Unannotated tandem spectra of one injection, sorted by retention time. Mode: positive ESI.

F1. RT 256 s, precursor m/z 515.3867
500.3246;7,499.3654;9,495.2085;7,479.2652;7,365.1219;7,347.2245;8,347.1932;8,342.6700;7,342.2358;7,337.0986;7,331.2126;6,330.2132;13,329.2130;58,328.2039;7,326.2869;8,323.1556;7,301.2065;6,261.1083;8,260.9542;8,254.1454;8,234.1009;7,223.1532;7,219.0910;7,215.0459;7,213.0708;10,199.0624;7,194.0370;7,173.0784;7,172.1159;14,161.0276;18,145.0086;8,144.0167;18,143.0149;100,119.0149;7,115.0179;13,89.0056;7

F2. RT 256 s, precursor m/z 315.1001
313.1484;5,313.1027;6,299.2059;5,290.2804;6,281.2199;6,279.2264;5,270.0734;5,255.0686;5,251.0771;6,235.2461;11,217.0096;5,213.0766;5,162.9541;6,150.0622;9,149.0571;100,121.0624;6,106.0367;17,105.0322;32

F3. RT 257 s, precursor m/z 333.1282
331.1826;2,319.2080;2,278.1844;2,266.2417;3,254.1805;3,211.0616;3,209.1596;3,195.0937;3,185.1245;3,177.1246;2,169.0738;2,151.0638;3,151.0412;3,150.0608;21,149.1195;2,149.0573;100,148.8501;2,137.0969;3,107.0696;3,106.0376;6,105.0322;30

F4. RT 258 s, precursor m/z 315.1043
313.1558;4,295.1859;4,290.2740;7,290.0267;4,275.0794;4,267.1443;5,253.0565;4,218.9001;5,216.1408;4,216.0677;4,214.0501;4,199.0767;4,167.1456;4,166.1242;4,163.0710;5,160.1191;4,154.9859;4,151.0632;4,150.0618;18,150.0313;4,149.0580;100,127.0724;4,113.0976;4,106.0373;4,105.0313;22,95.0858;4

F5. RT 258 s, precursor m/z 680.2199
634.2719;4,629.3793;4,625.3702;3,618.8990;5,618.3650;3,553.3241;4,533.2039;5,527.2844;5,417.2119;5,379.1449;4,367.1400;8,366.1382;19,365.1347;100,363.1886;3,351.1879;3,347.1788;4,338.2426;3,338.1055;15,337.1027;52,314.9668;5,253.0945;4,250.0672;5,249.0433;4,244.9376;5,216.1145;3,191.0330;4,173.1438;4

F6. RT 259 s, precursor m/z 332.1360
317.0379;3,289.1741;4,289.1031;3,287.1154;3,277.0250;3,267.2061;3,249.0025;3,245.2146;3,239.2365;4,192.1778;3,150.0635;12,149.0586;100,148.9787;3,135.1125;3,135.0468;4,129.0229;3,109.0973;6,106.0346;6,105.0330;27

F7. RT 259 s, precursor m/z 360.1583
319.0890;3,297.0334;2,271.1236;2,255.1356;2,251.0838;2,222.1093;3,173.0994;2,164.0763;11,163.1599;3,163.0744;100,162.0773;2,155.0751;3,149.0200;2,137.1319;3,134.0621;2,131.0566;2,116.0492;4,113.0384;2,111.1126;2,106.0355;2,105.0320;23

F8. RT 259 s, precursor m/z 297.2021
275.2555;48,275.0861;9,273.7456;9,263.1592;10,258.2765;10,258.2477;17,257.2457;100,250.9956;8,248.9963;10,242.1573;12,241.1570;52,240.2340;8,239.2326;13,237.2242;10,219.2061;8,187.1699;9,178.1343;9,177.1288;8,161.0982;12,157.1244;8,143.0944;10,143.0713;8,137.1343;9,137.0877;8,133.1015;8,133.0634;17,129.0659;8,123.1144;8,121.0647;10,119.0801;9,118.9912;10,117.0679;8,109.0994;8,107.0820;9,107.0470;21,93.0696;8

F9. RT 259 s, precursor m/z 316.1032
314.1982;6,295.0835;7,280.2276;6,264.2375;8,263.2366;6,262.0316;7,256.1624;6,245.0808;8,191.0385;6,191.0152;6,177.0869;5,176.1497;7,155.0726;7,155.0553;6,150.0599;25,149.0582;100,145.0639;6,140.0365;6,133.0855;8,133.0659;6,131.0703;6,128.0604;6,107.0471;19,106.0435;8,105.0323;38

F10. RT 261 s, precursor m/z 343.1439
323.2401;5,321.0616;5,311.1888;5,308.2497;4,307.2227;4,297.8701;4,291.1962;4,275.0301;4,273.1835;5,266.1576;4,259.0439;5,245.1867;6,241.2335;5,223.1298;4,219.1473;6,201.0650;6,193.1244;6,179.1042;5,173.1073;5,169.9825;4,164.0794;12,163.1066;5,163.0750;100,158.9916;4,157.1219;5,142.9762;5,135.0677;6,106.0353;6,105.0320;35

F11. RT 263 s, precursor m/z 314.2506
289.2696;6,285.1078;7,278.2466;6,273.0092;9,268.2634;7,257.1243;7,248.2374;5,233.0620;6,213.1523;7,197.0398;9,195.1716;7,185.0570;6,183.1309;6,177.0850;7,173.1308;8,165.0880;7,151.0632;6,150.0584;17,149.1317;7,149.0580;100,110.9743;8,109.1056;7,105.0327;34

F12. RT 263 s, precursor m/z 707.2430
581.1412;9,528.3762;8,472.1890;10,433.2540;8,421.8626;11,417.2729;8,395.1478;8,393.1466;8,391.2488;8,367.1284;11,366.1351;70,365.1326;100,358.1857;9,355.0207;9,343.1571;7,338.1183;9,337.1019;5,321.2111;11,301.2216;8,284.7924;8,271.1269;9,259.0758;9,234.0282;8,229.9764;8,198.0206;8,175.0379;9,164.0767;9,158.0903;10,143.0713;10

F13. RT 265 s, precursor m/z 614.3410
597.0310;5,450.0285;5,435.2992;7,378.1854;5,366.1271;5,343.1452;5,337.1072;7,325.1950;6,325.1118;6,320.9723;6,297.1703;5,274.2509;6,273.2399;18,256.2345;15,255.9491;5,255.2305;100,249.2221;6,247.1486;5,238.2197;5,238.0601;5,237.2160;8,219.2070;6,219.0206;5,199.1692;5,180.0792;5,177.1601;5,171.1743;6,167.1456;4,164.0728;5,163.0579;12,157.1193;4,145.0471;4,128.0401;6,121.0976;4,105.0324;6,100.0778;5

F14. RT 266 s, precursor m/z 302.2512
286.2805;8,285.2757;14,284.2573;22,277.1078;4,269.1956;6,267.2491;22,266.2462;100,264.2269;7,248.2364;8,247.0706;4,238.2505;7,237.2321;4,236.2354;20,236.0827;5,233.0742;4,228.9946;5,225.1746;4,209.1913;5,197.0091;5,185.1273;4,183.1686;7,181.1588;5,166.1627;4,165.1624;5,129.0658;4,125.1300;5,125.0945;5,121.0998;4,116.0600;5,113.0892;4,113.0589;7,109.0973;5,109.0677;5,107.0882;6,103.0512;5,95.0832;5

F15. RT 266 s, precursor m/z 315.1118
313.0433;5,296.1910;5,295.7225;5,281.1603;5,278.2493;5,263.1914;4,249.2191;4,248.0779;4,229.0728;6,203.0885;5,177.0903;4,171.1379;4,171.1145;5,169.0946;5,162.9695;4,161.1321;6,150.0612;21,149.0583;100,141.0452;4,127.1105;5,105.0330;24

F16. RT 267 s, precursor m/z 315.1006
308.0369;6,299.2682;5,298.1620;6,295.1929;6,285.0610;6,253.2624;6,230.9816;6,209.1167;6,209.0621;7,150.0625;17,149.0578;100,144.0886;8,121.0977;6,119.0835;7,106.0339;10,105.0335;52,98.0988;6,95.0898;10

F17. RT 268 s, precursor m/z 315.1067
313.3099;7,313.2546;3,313.1808;5,312.2561;4,298.2444;3,297.1082;3,296.0066;3,295.2272;3,278.2487;3,277.1908;6,272.2577;3,267.0017;4,265.1370;3,245.1526;4,243.0838;7,241.9660;4,237.2145;3,224.0694;3,184.0066;4,181.0011;5,177.1275;4,158.0930;3,151.0658;3,150.0623;26,149.0592;100,147.0632;4,139.0384;4,138.0369;4,137.0971;4,121.0649;4,107.0389;3,106.0347;7,105.0325;23

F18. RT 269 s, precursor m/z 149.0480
143.1308;31,132.0851;28,132.0003;17,118.0497;20,116.0450;24,107.9974;21,105.0322;100

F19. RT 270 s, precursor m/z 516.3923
514.2092;7,513.2539;7,500.1814;8,458.0355;7,375.1989;7,362.1210;7,360.2582;7,348.2244;6,343.2043;7,341.2036;6,337.1977;6,331.2118;6,330.2143;25,329.2111;26,328.0963;6,279.0009;6,263.1266;6,259.1367;7,255.0150;6,249.0747;6,235.1306;6,213.1233;6,196.1199;6,189.1635;6,172.1142;16,163.0725;8,163.0238;7,145.0121;23,144.0158;13,143.0150;100,133.0357;6,116.0193;6,115.0201;8,107.0018;6,104.9979;9,83.0847;8

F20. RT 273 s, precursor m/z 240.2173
238.2443;22,218.0714;25,209.0648;19,208.1115;19,207.0345;17,205.1194;18,200.1328;27,200.0991;17,199.1174;27,183.1700;37,181.0624;19,179.1387;19,173.9610;17,173.0958;44,165.0752;18,164.0754;31,163.0725;75,162.9593;17,159.0834;49,159.0641;18,158.9664;18,148.0822;38,145.0674;33,143.0879;23,141.1113;25,133.1011;41,129.0681;18,122.0664;17,121.0987;18,121.0623;100,116.9634;19,113.0572;17,110.1026;21,109.1002;16,105.0362;41,95.0864;19

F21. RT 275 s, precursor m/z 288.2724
286.2806;33,286.1625;14,274.1503;14,273.2618;10,272.2539;100,272.1984;12,271.2429;13,271.1786;13,269.2020;13,268.2601;12,255.2533;8,254.2442;56,242.2445;18,241.2364;12,237.1040;12,236.2904;12,236.2337;10,227.1299;12,222.0914;15,219.0883;12,196.2117;14,188.9229;14,176.1232;15,164.8071;20,163.1116;13,155.1468;13,155.1047;14,113.0585;13,109.0994;16,106.0862;19,106.0496;15,93.0687;15,92.0530;13

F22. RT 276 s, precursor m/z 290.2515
288.2884;100,285.2722;5,273.2569;12,273.1902;4,272.2560;23,271.0973;4,271.0154;5,265.0945;4,257.1879;4,255.2466;5,254.2463;32,247.0750;4,243.1175;4,242.2525;10,236.2384;5,224.2345;5,216.0209;4,215.0548;4,210.0663;6,209.0561;5,191.1813;7,189.1296;5,184.0144;5,165.0701;4,148.8428;4,143.0902;5,123.1165;8,106.0837;9

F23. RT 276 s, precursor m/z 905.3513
902.4514;100,901.4489;48,884.4178;55,792.5632;66,674.5690;69,671.2839;59,616.3312;79,601.2521;69,591.3168;45,546.2985;69,543.3285;66,473.2034;66,452.9476;79,372.0934;72,365.1229;48,337.1039;100,327.1353;72,296.1259;97,288.6975;66,226.1511;66,202.1347;79,156.0655;79,149.0903;66,131.0863;79,117.0666;69

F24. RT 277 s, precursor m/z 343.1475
341.2805;3,341.0271;3,326.0322;4,325.1210;4,308.1587;4,307.1961;3,289.1808;3,271.8671;3,271.0580;4,257.0635;4,256.1018;3,241.2300;3,240.2320;26,213.0941;4,170.9740;3,165.0803;3,164.0747;16,163.0734;100,141.0900;4,139.1109;3,106.0362;4,105.0324;24,104.9998;4

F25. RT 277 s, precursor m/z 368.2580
366.2107;6,366.1383;89,365.1332;12,361.7349;5,356.6706;4,353.3217;5,351.2682;24,350.3810;5,350.2670;100,339.8861;5,335.2106;4,309.1716;5,308.1068;4,297.1348;5,250.2588;4,229.0666;5,226.1434;4,205.1961;5,189.1606;4,186.0038;10,179.1812;5,168.9769;6,161.0688;5,160.0938;5,152.0156;5,147.1162;4,145.0997;4,140.1493;4,139.1344;5,122.0006;4,116.0522;5,114.0913;5,112.0828;5,110.1005;5,108.0768;5,104.0708;7

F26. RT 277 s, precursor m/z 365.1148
363.2454;23,363.1998;21,363.1657;26,361.1906;21,350.2708;100,348.9257;24,348.2426;21,345.1922;21,341.0344;41,332.2614;24,304.1823;23,285.2791;18,269.1008;27,247.1329;23,243.1024;18,241.1560;23,234.0828;22,233.0740;24,231.1370;20,209.9856;23,203.1365;22,194.9243;24,184.0440;22,182.1098;22,162.1228;23,116.0492;23,109.1014;24,109.0848;23

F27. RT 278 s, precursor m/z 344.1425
325.0098;5,319.0481;5,305.2513;5,301.1468;7,297.0948;5,282.0576;5,280.0710;6,277.1738;5,257.1273;7,249.1938;5,241.2366;5,240.2326;13,239.1447;6,213.1195;4,203.1620;6,164.0787;26,163.0741;100,150.0946;5,145.0614;5,135.0421;5,133.0969;5,133.0648;7,121.0647;8,116.0577;5,115.1087;7,106.0354;9,105.0318;30

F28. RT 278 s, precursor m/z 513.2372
505.9515;8,474.1003;9,459.3084;8,458.1076;8,455.2058;8,404.2180;8,359.2543;8,358.1667;10,354.9719;10,348.2168;9,347.2136;11,338.0999;7,330.2190;12,329.2123;80,321.0186;10,318.2107;7,301.2180;8,275.2476;8,229.2142;9,222.1655;8,216.1729;7,198.0821;7,183.1013;8,177.1167;8,176.1496;8,174.1105;8,165.0931;8,161.0235;12,145.0950;8,144.0194;8,143.0153;100,141.1113;8,133.0282;8,122.0270;8,107.0881;8,104.9958;8

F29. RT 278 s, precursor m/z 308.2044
291.1892;65,290.8874;65,290.2265;70,271.1988;47,269.0683;65,261.1889;57,250.0609;50,246.1838;53,233.0771;53,232.1069;53,222.1951;60,214.1374;50,209.1884;55,187.1454;55,141.1349;53,133.0992;47,125.0944;100,123.0416;55,117.0666;55,107.0840;55,104.0709;57

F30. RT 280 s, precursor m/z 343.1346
341.3321;4,341.2666;4,327.2110;4,325.2001;4,309.2138;4,304.7376;4,302.9563;4,277.0681;4,259.0919;4,241.2353;3,240.2290;9,175.0168;4,171.1067;5,164.0765;12,163.1269;4,163.0732;100,162.1330;4,158.9690;4,141.1232;4,107.0429;4,106.0363;7,105.0324;28,95.0471;4

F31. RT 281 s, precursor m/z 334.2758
332.2255;8,317.2903;11,316.2804;66,315.2387;7,313.1102;8,311.0590;6,301.2182;8,300.2287;7,299.2752;6,298.2717;23,292.0348;7,281.2537;6,279.1869;11,268.2591;4,267.0015;6,254.8690;6,242.2412;6,233.2188;7,226.0497;7,221.2288;6,209.1827;6,161.1371;10,150.0996;6,150.0607;22,149.9389;7,149.1244;7,149.0584;100,134.0897;7,120.0693;7,116.0493;6,106.0354;13,105.0318;60,102.0547;6,91.0544;7,87.0249;7

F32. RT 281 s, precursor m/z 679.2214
660.7811;3,641.3620;3,636.8134;3,621.1320;4,545.2631;3,538.0355;3,511.5797;3,507.9751;4,505.9159;3,493.1718;3,490.1916;3,452.0809;3,425.1973;3,423.0600;3,410.1316;3,399.2410;3,367.1431;3,366.1411;26,365.1345;100,355.2193;3,339.1059;3,338.1084;7,337.2561;5,337.1035;54,334.2961;3,323.0668;4,291.2165;3,280.9970;3,246.0435;3,243.0991;3,233.0742;3,230.1966;3,166.0807;3,163.0711;3,156.0968;4,105.0284;4

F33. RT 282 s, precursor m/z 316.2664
298.2722;9,282.2658;3,281.2640;15,280.2616;100,263.2350;4,262.2503;2,251.2551;2,250.2508;11,248.2352;2,214.2139;2,197.1882;4,149.0580;25,105.0317;4

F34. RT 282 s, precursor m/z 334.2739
332.2940;4,319.0765;6,316.2826;8,315.2297;5,299.1820;5,276.9256;4,274.1139;4,267.0987;4,257.1655;4,242.0677;5,225.0879;4,222.1209;4,195.1020;4,191.1758;5,190.1244;5,187.0990;4,153.1252;4,152.0691;5,151.0633;3,150.0600;27,149.0578;100,145.0590;4,135.1158;3,135.0606;4,107.0840;4,106.0351;3,105.0324;27,104.9081;4

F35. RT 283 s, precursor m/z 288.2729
286.2779;5,271.2870;4,271.2346;4,270.2387;4,268.8496;3,268.2567;3,254.2469;3,245.1584;3,233.1255;4,229.0802;4,228.2018;24,227.1988;100,220.9993;4,216.2049;4,205.1932;3,203.1081;4,183.1715;5,163.1521;4,149.1315;4,142.9808;4,116.0534;3,115.0617;3,114.9637;4,106.0847;43

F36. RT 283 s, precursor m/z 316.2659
314.3423;5,313.0359;5,312.1115;5,299.2700;9,299.2026;5,299.0547;5,298.9619;5,298.2725;7,281.2636;25,280.3238;5,280.2616;75,276.1155;5,269.2605;5,264.2599;5,262.2545;5,251.2406;6,250.2497;16,248.2317;5,230.0606;5,211.0211;7,191.0191;5,183.1038;6,165.0878;5,162.1303;5,151.1120;6,150.0603;16,149.0579;100,145.0685;6,143.0473;5,136.0768;5,126.0479;5,106.0598;4,105.0322;25,95.0760;7,94.0591;5,82.9180;5

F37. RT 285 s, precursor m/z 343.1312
341.0582;3,340.0512;3,327.2648;3,326.2585;5,326.1077;4,325.2932;3,325.0028;4,314.1593;4,303.2850;4,302.0744;4,301.2422;3,301.1370;2,301.1007;3,297.6847;4,291.1971;3,258.2476;4,254.2408;4,240.2344;3,215.1598;3,205.1279;4,178.0934;5,177.1009;4,164.0780;17,163.0739;100,135.0422;3,106.0371;4,105.0324;48

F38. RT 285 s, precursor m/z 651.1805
649.3005;6,647.3624;5,634.3820;3,606.2577;3,595.1719;4,572.3604;3,569.3528;3,566.7709;4,563.3492;4,529.2081;3,367.1360;4,365.1311;4,344.9966;5,344.1772;4,339.1062;4,338.1074;21,337.8002;3,337.1036;100,331.0124;4,319.1974;3,317.1582;3,305.2119;2,303.0219;4,246.1370;5,245.0652;4,241.1531;4,180.1139;4,149.1341;3,149.0564;3,143.0831;4,111.0434;7

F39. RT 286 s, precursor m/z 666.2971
664.7426;2,651.3096;13,650.3062;38,649.3052;100,605.2888;3,527.2434;2,527.2023;2,441.9881;2,401.2416;2,389.1750;3,343.2300;2,343.1454;3,327.2397;2,299.0172;2,261.1344;2,239.0890;2,219.1080;2,218.1122;3,217.1057;4,199.0930;6,173.0786;12,171.0599;2,157.0764;3,156.0712;4,155.0693;63,137.0566;2,133.0488;2,127.0713;6,113.0571;9,112.0476;5,111.0426;18,109.0620;4,105.0670;2,101.0568;4,89.0226;2

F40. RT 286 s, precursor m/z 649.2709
647.3068;4,605.2753;8,545.9177;4,541.8976;4,441.1608;4,365.1274;9,355.2417;4,338.1030;20,337.2159;4,337.1027;100,336.2199;4,333.1610;4,322.1989;4,315.1208;6,309.2277;4,299.1513;4,265.1335;4,251.1404;5,227.1270;4,217.1042;10,197.0509;4,174.0843;5,173.0772;20,167.1071;4,156.0721;7,155.0680;55,150.0947;4,150.0615;4,149.0581;11,147.1112;4,141.0661;4,127.0744;6,113.0574;8,112.0429;6,111.0435;15,101.0578;4

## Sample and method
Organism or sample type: Homo sapiens
Mass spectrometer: maXis
Preparation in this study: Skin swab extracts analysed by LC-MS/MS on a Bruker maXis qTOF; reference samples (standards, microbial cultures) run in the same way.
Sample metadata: material: skin swab
Project: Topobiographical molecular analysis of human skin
